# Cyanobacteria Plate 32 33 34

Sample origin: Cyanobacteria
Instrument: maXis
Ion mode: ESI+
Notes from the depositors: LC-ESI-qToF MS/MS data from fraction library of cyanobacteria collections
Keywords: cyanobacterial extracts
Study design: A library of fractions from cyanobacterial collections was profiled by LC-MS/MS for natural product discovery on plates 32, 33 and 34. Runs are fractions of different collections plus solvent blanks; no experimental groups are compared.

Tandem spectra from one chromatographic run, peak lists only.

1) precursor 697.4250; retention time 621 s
BEGIN PEAKS
{109.1006, 8}
{179.0265, 8}
{197.0379, 100}
{198.0359, 9}
{215.0448, 11}
{241.0285, 19}
{421.2165, 64}
{422.2151, 14}
{423.2181, 12}
{697.4302, 26}
END PEAKS

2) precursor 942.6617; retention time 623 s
BEGIN PEAKS
{407.2389, 36}
{408.2393, 16}
{424.2622, 34}
{450.2393, 17}
{630.4314, 32}
{631.4281, 18}
{648.4396, 63}
{649.4417, 25}
{666.4484, 24}
{942.6621, 100}
END PEAKS

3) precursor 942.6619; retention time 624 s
BEGIN PEAKS
{201.0687, 19}
{276.2329, 27}
{407.2363, 42}
{424.2635, 40}
{450.2396, 21}
{630.4296, 43}
{648.4416, 69}
{649.4440, 34}
{666.4514, 24}
{942.6618, 100}
END PEAKS

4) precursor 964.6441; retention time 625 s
BEGIN PEAKS
{544.4332, 6}
{688.4319, 9}
{689.4334, 10}
{690.4641, 3}
{960.5159, 4}
{960.6422, 4}
{961.5909, 4}
{961.6531, 4}
{962.6721, 5}
{964.6418, 100}
END PEAKS

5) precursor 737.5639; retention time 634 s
BEGIN PEAKS
{211.2058, 12}
{241.1955, 17}
{260.2395, 19}
{285.2422, 49}
{307.2311, 10}
{441.2937, 11}
{543.4347, 10}
{561.4520, 20}
{735.4966, 10}
{737.5623, 100}
END PEAKS

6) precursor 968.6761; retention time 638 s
BEGIN PEAKS
{276.2312, 15}
{407.2353, 30}
{424.2620, 28}
{450.2392, 12}
{630.4254, 34}
{631.4327, 15}
{648.4403, 63}
{649.4432, 24}
{666.4496, 19}
{968.6736, 100}
END PEAKS

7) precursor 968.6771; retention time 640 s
BEGIN PEAKS
{276.2306, 15}
{407.2332, 34}
{424.2619, 31}
{630.4329, 22}
{631.4396, 18}
{648.4409, 76}
{649.4442, 23}
{666.4464, 19}
{964.6504, 13}
{968.6734, 100}
END PEAKS

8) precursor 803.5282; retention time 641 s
BEGIN PEAKS
{227.1990, 20}
{313.2731, 38}
{329.2145, 11}
{333.2404, 10}
{362.2617, 13}
{441.2963, 9}
{497.3107, 22}
{498.3117, 12}
{548.2964, 10}
{803.5270, 100}
END PEAKS

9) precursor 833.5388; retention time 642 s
BEGIN PEAKS
{313.2718, 14}
{359.2195, 13}
{413.2631, 15}
{441.2945, 11}
{497.3116, 22}
{498.3044, 11}
{773.5187, 12}
{774.5321, 13}
{775.5198, 10}
{833.5408, 100}
END PEAKS

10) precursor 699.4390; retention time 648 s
BEGIN PEAKS
{91.0561, 9}
{197.0364, 100}
{198.0315, 8}
{215.0434, 7}
{223.0131, 7}
{262.2555, 9}
{421.2138, 44}
{422.2143, 13}
{697.4916, 8}
{699.4386, 18}
END PEAKS

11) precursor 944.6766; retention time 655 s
BEGIN PEAKS
{201.0694, 24}
{244.0747, 30}
{276.2312, 21}
{407.2364, 37}
{424.2611, 45}
{630.4293, 52}
{648.4406, 100}
{649.4471, 33}
{666.4483, 35}
{944.6772, 84}
END PEAKS

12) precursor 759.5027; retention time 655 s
BEGIN PEAKS
{153.0860, 6}
{185.0388, 7}
{483.2894, 13}
{497.3051, 12}
{503.2610, 7}
{575.4581, 7}
{607.4238, 6}
{742.5731, 6}
{757.5196, 8}
{759.5010, 100}
END PEAKS

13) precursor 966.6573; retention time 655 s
BEGIN PEAKS
{424.2699, 7}
{648.4395, 8}
{656.4435, 6}
{688.4349, 21}
{690.4243, 6}
{920.6373, 6}
{921.6383, 10}
{923.6747, 8}
{964.6433, 25}
{966.6560, 100}
END PEAKS

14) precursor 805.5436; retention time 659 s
BEGIN PEAKS
{239.2336, 7}
{313.2742, 7}
{314.2811, 10}
{331.2259, 6}
{497.3087, 28}
{498.3114, 12}
{549.3025, 11}
{803.5260, 20}
{803.6514, 5}
{805.5452, 100}
END PEAKS

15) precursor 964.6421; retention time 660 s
BEGIN PEAKS
{418.2536, 6}
{644.4438, 17}
{645.4390, 6}
{688.4344, 16}
{689.4378, 7}
{920.6606, 14}
{921.6540, 8}
{922.6672, 6}
{960.6243, 5}
{964.6427, 100}
END PEAKS

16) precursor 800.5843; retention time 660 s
BEGIN PEAKS
{175.1491, 10}
{259.2021, 18}
{313.2741, 100}
{314.2743, 14}
{333.2422, 31}
{497.3089, 14}
{589.4801, 36}
{796.6104, 10}
{797.5242, 28}
{798.5177, 12}
END PEAKS

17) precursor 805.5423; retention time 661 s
BEGIN PEAKS
{239.2375, 5}
{243.0833, 5}
{313.2755, 14}
{314.2729, 5}
{497.3080, 29}
{498.3097, 19}
{549.2999, 9}
{801.6497, 5}
{803.5230, 10}
{805.5402, 100}
END PEAKS

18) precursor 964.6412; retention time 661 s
BEGIN PEAKS
{175.1335, 6}
{462.2684, 4}
{644.4338, 8}
{688.4366, 4}
{690.4400, 4}
{878.5991, 4}
{920.6533, 10}
{921.6605, 11}
{922.6439, 5}
{964.6420, 100}
END PEAKS

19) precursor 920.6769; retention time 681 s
BEGIN PEAKS
{276.2336, 25}
{407.2364, 58}
{424.2629, 62}
{425.2574, 31}
{450.2403, 27}
{630.4276, 64}
{648.4400, 98}
{649.4447, 53}
{666.4493, 46}
{920.6779, 100}
END PEAKS

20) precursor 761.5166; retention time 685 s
BEGIN PEAKS
{313.2722, 11}
{322.2400, 5}
{483.2922, 5}
{497.3051, 29}
{497.3738, 6}
{498.3083, 9}
{505.2763, 19}
{506.2843, 11}
{759.6409, 7}
{761.5189, 100}
END PEAKS

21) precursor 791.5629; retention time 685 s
BEGIN PEAKS
{255.2315, 7}
{313.2717, 7}
{535.3254, 6}
{723.5010, 9}
{724.4898, 5}
{787.6025, 6}
{787.6800, 4}
{789.4873, 5}
{789.5807, 5}
{791.5616, 100}
END PEAKS

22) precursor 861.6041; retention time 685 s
BEGIN PEAKS
{239.1764, 7}
{281.2478, 15}
{282.2473, 8}
{283.2507, 4}
{774.5369, 5}
{857.6443, 9}
{857.7708, 6}
{858.6744, 4}
{859.6465, 4}
{861.6055, 100}
END PEAKS

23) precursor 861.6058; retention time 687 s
BEGIN PEAKS
{277.2179, 7}
{278.2191, 4}
{281.2468, 15}
{282.2507, 14}
{857.6415, 7}
{858.6669, 8}
{859.5251, 5}
{859.6656, 6}
{861.6075, 100}
END PEAKS

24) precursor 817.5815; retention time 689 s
BEGIN PEAKS
{264.2679, 4}
{281.2501, 9}
{282.2486, 7}
{750.5093, 4}
{813.6197, 6}
{814.5801, 4}
{814.6337, 5}
{815.5336, 3}
{815.6373, 3}
{817.5784, 100}
END PEAKS

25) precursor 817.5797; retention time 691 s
BEGIN PEAKS
{117.0921, 5}
{281.2474, 10}
{376.2686, 6}
{447.2796, 8}
{535.3257, 7}
{749.5095, 8}
{750.5137, 7}
{813.6183, 12}
{814.6334, 5}
{817.5817, 100}
END PEAKS

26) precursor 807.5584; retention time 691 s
BEGIN PEAKS
{119.0846, 10}
{197.1113, 9}
{281.2445, 18}
{313.2708, 19}
{314.2736, 14}
{497.3083, 29}
{498.3146, 9}
{551.3173, 13}
{552.3160, 7}
{807.5555, 100}
END PEAKS

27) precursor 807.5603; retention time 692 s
BEGIN PEAKS
{247.2056, 8}
{281.2430, 12}
{313.2723, 24}
{314.2786, 10}
{497.3058, 38}
{498.3086, 12}
{551.3186, 11}
{552.3275, 10}
{589.4789, 8}
{807.5572, 100}
END PEAKS

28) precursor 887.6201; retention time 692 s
BEGIN PEAKS
{269.2487, 8}
{307.2630, 10}
{308.2703, 9}
{549.2416, 4}
{592.2559, 4}
{609.2612, 4}
{883.6575, 8}
{884.5933, 5}
{884.6628, 6}
{887.6209, 100}
END PEAKS

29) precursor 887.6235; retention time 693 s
BEGIN PEAKS
{269.2489, 9}
{307.2656, 18}
{308.2655, 9}
{309.2732, 6}
{550.2491, 8}
{592.2751, 8}
{609.2709, 13}
{883.6727, 9}
{884.6639, 10}
{887.6221, 100}
END PEAKS

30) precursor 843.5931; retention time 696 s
BEGIN PEAKS
{270.2497, 6}
{307.2611, 7}
{308.2599, 7}
{773.5159, 62}
{774.5194, 21}
{775.5234, 15}
{839.6414, 6}
{840.6505, 9}
{841.5593, 6}
{843.5960, 100}
END PEAKS
